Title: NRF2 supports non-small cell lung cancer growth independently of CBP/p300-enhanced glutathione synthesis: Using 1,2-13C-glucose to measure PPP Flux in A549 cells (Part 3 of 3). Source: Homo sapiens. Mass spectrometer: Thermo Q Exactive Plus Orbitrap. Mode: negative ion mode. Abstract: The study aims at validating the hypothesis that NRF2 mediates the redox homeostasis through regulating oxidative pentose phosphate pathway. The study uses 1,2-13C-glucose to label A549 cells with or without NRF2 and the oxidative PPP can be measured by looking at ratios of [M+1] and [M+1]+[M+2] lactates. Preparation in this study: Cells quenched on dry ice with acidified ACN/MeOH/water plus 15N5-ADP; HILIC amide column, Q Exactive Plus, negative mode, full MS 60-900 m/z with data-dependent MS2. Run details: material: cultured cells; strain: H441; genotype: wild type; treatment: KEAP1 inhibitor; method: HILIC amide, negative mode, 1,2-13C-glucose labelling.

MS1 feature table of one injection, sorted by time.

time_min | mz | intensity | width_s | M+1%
3.48 | 256.059 | 2.6e6 | 1 | -
3.48 | 258.056 | 1.4e6 | 1 | -
3.48 | 134.894 | 1.1e6 | 2 | -
3.48 | 261.055 | 1.0e6 | 1 | -
3.48 | 273.066 | 9.3e5 | 1 | -
3.48 | 258.066 | 9.2e5 | 2 | -
3.48 | 217.029 | 8.7e5 | 1 | -
3.48 | 219.036 | 7.2e5 | 1 | -
3.48 | 137.035 | 4.4e5 | 3 | -
3.49 | 87.019 | 3.2e6 | 3 | -
3.49 | 202.041 | 3.2e6 | 11 | -
3.49 | 314.128 | 1.7e6 | 4 | -
3.49 | 316.134 | 5.0e5 | 5 | -
3.50 | 312.121 | 3.7e6 | 5 | 18
3.50 | 199.033 | 9.1e5 | 3 | -
3.50 | 173.081 | 6.1e5 | 3 | -
3.50 | 310.115 | 4.2e6 | 5 | 17
3.50 | 125.899 | 1.0e6 | 3 | -
3.50 | 119.034 | 7.8e5 | 6 | -
3.51 | 215.032 | 1.8e6 | 7 | -
3.51 | 258.075 | 7.2e5 | 4 | -
3.51 | 162.838 | 3.2e5 | 6 | -
3.51 | 217.039 | 1.6e6 | 7 | -
3.51 | 195.810 | 7.3e5 | 3 | -
3.51 | 134.864 | 5.9e5 | 5 | -
3.51 | 257.939 | 5.1e5 | 4 | -
3.51 | 260.072 | 3.9e5 | 5 | -
3.51 | 199.804 | 3.8e5 | 4 | -
3.51 | 220.082 | 3.7e5 | 5 | -
3.52 | 222.098 | 1.9e6 | 4 | -
3.52 | 383.046 | 5.2e5 | 6 | -
3.52 | 158.014 | 4.9e5 | 7 | -
3.52 | 271.032 | 4.7e5 | 6 | 30
3.52 | 312.130 | 2.9e6 | 5 | 21
3.52 | 125.899 | 8.5e5 | 2 | -
3.52 | 243.968 | 4.8e5 | 6 | -
3.52 | 315.131 | 3.5e5 | 5 | -
3.52 | 160.841 | 3.5e5 | 3 | -
3.52 | 385.053 | 3.5e5 | 7 | -
3.52 | 427.072 | 3.4e5 | 3 | -
3.52 | 339.020 | 3.2e5 | 7 | -
3.53 | 88.039 | 7.8e5 | 6 | -
3.53 | 197.807 | 6.2e5 | 3 | -
3.53 | 245.975 | 5.8e5 | 8 | -
3.54 | 204.048 | 2.5e6 | 11 | -
3.54 | 314.137 | 2.5e6 | 4 | 16
3.54 | 224.105 | 3.6e5 | 5 | -
3.54 | 159.018 | 3.4e6 | 12 | -
3.54 | 130.050 | 2.3e6 | 4 | 9
3.54 | 244.071 | 3.3e5 | 3 | -
3.55 | 123.901 | 2.8e6 | 2 | -
3.55 | 206.054 | 6.1e5 | 8 | -
3.55 | 242.065 | 3.5e5 | 3 | -
3.55 | 136.862 | 3.2e5 | 6 | -
3.55 | 125.023 | 4.3e5 | 18 | -
3.55 | 327.000 | 3.8e5 | 3 | -
3.55 | 269.026 | 3.5e5 | 6 | -
3.56 | 127.896 | 4.2e5 | 7 | -
3.56 | 123.901 | 2.9e6 | 2 | -
3.56 | 125.899 | 1.0e6 | 4 | -
3.57 | 273.101 | 4.3e6 | 7 | 13
3.57 | 324.993 | 5.8e5 | 6 | -
3.57 | 180.066 | 7.2e5 | 4 | 11
3.57 | 117.018 | 3.7e5 | 3 | -
3.58 | 186.113 | 8.1e5 | 9 | 15
3.58 | 163.051 | 4.4e5 | 6 | -
3.58 | 145.050 | 1.3e6 | 2 | -
3.58 | 297.083 | 3.2e5 | 2 | -
3.59 | 179.055 | 3.5e6 | 6 | 11
3.59 | 181.062 | 3.4e6 | 5 | 6
3.59 | 111.019 | 2.3e6 | 15 | -
3.59 | 71.013 | 9.6e5 | 6 | -
3.59 | 101.023 | 5.7e5 | 11 | -
3.59 | 132.011 | 4.4e5 | 3 | -
3.59 | 73.019 | 3.8e5 | 7 | -
3.59 | 198.074 | 9.3e5 | 2 | 9
3.59 | 242.101 | 8.6e5 | 2 | -
3.59 | 161.045 | 5.6e5 | 5 | -
3.59 | 244.108 | 4.6e5 | 2 | -
3.59 | 143.034 | 4.2e5 | 5 | -
3.60 | 219.018 | 1.6e6 | 1 | 9
3.60 | 217.012 | 1.2e6 | 1 | 12
3.60 | 115.030 | 5.5e5 | 5 | -
3.60 | 130.957 | 1.1e6 | 1 | -
3.60 | 225.061 | 6.3e5 | 9 | -
3.61 | 118.930 | 8.6e5 | 1 | -
3.61 | 264.934 | 3.5e5 | 2 | -
3.62 | 196.946 | 9.1e5 | 6 | -
3.62 | 130.930 | 6.9e5 | 2 | -
3.62 | 132.928 | 3.7e5 | 5 | -
3.62 | 172.985 | 2.9e6 | 4 | 7
3.62 | 129.962 | 2.4e6 | 1 | -
3.62 | 174.992 | 1.7e6 | 4 | 5
3.62 | 280.908 | 2.2e6 | 5 | 6
3.62 | 378.886 | 8.3e5 | 5 | -
3.62 | 340.909 | 3.2e5 | 4 | -
3.63 | 366.868 | 3.2e5 | 5 | -
3.63 | 118.930 | 2.8e6 | 3 | -
3.63 | 364.870 | 1.4e6 | 5 | -
3.63 | 448.831 | 8.5e5 | 4 | -
3.63 | 294.924 | 6.9e5 | 8 | -
3.63 | 532.793 | 6.5e5 | 4 | -
3.63 | 286.854 | 6.4e5 | 3 | -
3.63 | 372.813 | 3.8e5 | 2 | -
3.63 | 630.770 | 3.3e5 | 4 | -
3.64 | 214.048 | 2.8e6 | 3 | 8
3.64 | 632.728 | 2.0e6 | 3 | -
3.64 | 214.919 | 1.3e6 | 3 | -
3.64 | 120.927 | 8.8e5 | 4 | -
3.64 | 730.706 | 8.0e5 | 2 | -
3.64 | 370.815 | 5.9e5 | 2 | -
3.64 | 384.840 | 4.9e5 | 3 | -
3.64 | 732.704 | 4.5e5 | 3 | -
3.64 | 300.879 | 4.1e5 | 3 | -
3.64 | 552.764 | 4.1e5 | 2 | -
3.64 | 288.851 | 3.7e5 | 3 | -
3.64 | 398.856 | 3.4e5 | 3 | -
3.64 | 478.821 | 4.9e6 | 3 | 10
3.64 | 548.767 | 4.6e6 | 3 | 8
3.64 | 562.782 | 3.7e6 | 3 | 12
3.64 | 408.875 | 1.9e6 | 3 | 9
3.64 | 646.744 | 1.7e6 | 3 | 13
3.64 | 492.837 | 1.6e6 | 3 | 8
3.64 | 576.798 | 1.4e6 | 2 | 12
3.64 | 634.727 | 1.0e6 | 3 | 10
3.64 | 716.690 | 8.8e5 | 2 | 12
3.64 | 462.847 | 5.2e5 | 4 | -
3.64 | 381.972 | 4.0e5 | 3 | -
3.64 | 744.721 | 3.6e5 | 2 | -
3.65 | 324.914 | 1.5e6 | 3 | 9
3.65 | 546.808 | 5.4e5 | 4 | -
3.65 | 590.814 | 3.6e5 | 2 | -
3.65 | 566.779 | 3.3e5 | 2 | -
3.65 | 218.103 | 4.2e6 | 2 | 12
3.65 | 226.936 | 2.4e6 | 3 | 4
3.65 | 131.090 | 1.1e6 | 7 | -
3.65 | 302.065 | 1.0e6 | 2 | 16
3.65 | 660.760 | 6.9e5 | 2 | 18
3.66 | 371.048 | 4.4e5 | 2 | -
3.67 | 132.057 | 6.3e5 | 1 | -
3.67 | 130.930 | 7.5e5 | 3 | -
3.67 | 289.102 | 6.7e5 | 2 | 17
3.68 | 214.012 | 6.2e5 | 2 | 11
3.68 | 135.067 | 5.4e5 | 1 | -
3.69 | 130.050 | 4.1e6 | 2 | 6
3.69 | 88.039 | 1.4e6 | 3 | 5
3.69 | 128.954 | 5.2e5 | 3 | -
3.69 | 129.007 | 3.5e5 | 1 | -
3.69 | 307.112 | 1.1e6 | 2 | 16
3.69 | 208.028 | 4.2e5 | 2 | 15
3.69 | 271.141 | 3.4e5 | 2 | -
3.70 | 231.135 | 3.3e5 | 2 | 21
3.71 | 201.124 | 3.9e5 | 3 | -
3.71 | 141.016 | 1.4e6 | 1 | -
3.72 | 160.061 | 3.4e6 | 2 | 7
3.72 | 324.914 | 1.2e6 | 2 | 9
3.72 | 422.891 | 5.3e5 | 2 | -
3.72 | 73.019 | 5.1e5 | 4 | -
3.72 | 210.962 | 4.0e5 | 3 | -
3.73 | 181.062 | 1.9e6 | 5 | 9
3.73 | 71.013 | 1.3e6 | 5 | -
3.73 | 338.929 | 1.0e6 | 2 | 10
3.73 | 240.952 | 6.3e5 | 3 | -
3.73 | 309.113 | 5.4e5 | 2 | -
3.73 | 308.940 | 5.3e5 | 2 | -
3.73 | 163.051 | 5.0e5 | 6 | -
3.73 | 322.956 | 4.4e5 | 9 | -
3.73 | 179.055 | 2.6e6 | 6 | 9
3.73 | 113.023 | 9.5e5 | 5 | 16
3.73 | 115.030 | 8.0e5 | 5 | -
3.73 | 161.045 | 6.3e5 | 5 | -
3.73 | 187.108 | 3.7e5 | 3 | -
3.74 | 217.119 | 1.8e6 | 2 | 10
3.74 | 215.115 | 7.0e5 | 2 | -
3.74 | 157.011 | 4.3e5 | 8 | -
3.74 | 212.023 | 1.9e6 | 2 | 9
3.74 | 152.995 | 1.7e6 | 2 | 6
3.74 | 214.030 | 1.3e6 | 2 | 16
3.74 | 222.098 | 1.2e6 | 2 | 8
3.74 | 288.073 | 7.2e5 | 2 | -
3.74 | 125.035 | 3.5e5 | 10 | -
3.74 | 142.050 | 3.5e5 | 2 | -
3.74 | 91.002 | 3.4e5 | 3 | -
3.74 | 131.034 | 3.3e5 | 5 | -
3.75 | 61.017 | 1.6e6 | 2 | -
3.75 | 171.965 | 1.0e6 | 2 | -
3.75 | 211.001 | 4.5e5 | 2 | -
3.75 | 148.051 | 4.5e5 | 1 | -
3.75 | 116.927 | 4.4e5 | 2 | -
3.75 | 155.991 | 3.8e5 | 2 | -
3.75 | 75.008 | 1.7e6 | 3 | -
3.75 | 101.023 | 9.9e5 | 7 | 15
3.75 | 212.004 | 9.5e5 | 2 | -
3.75 | 185.980 | 8.3e5 | 2 | -
3.75 | 102.018 | 7.3e5 | 2 | -
3.75 | 213.008 | 5.6e5 | 2 | -
3.75 | 269.088 | 5.3e5 | 4 | -
3.75 | 199.072 | 4.6e5 | 2 | -
3.75 | 170.006 | 4.3e5 | 2 | -
3.75 | 214.011 | 4.2e5 | 2 | -
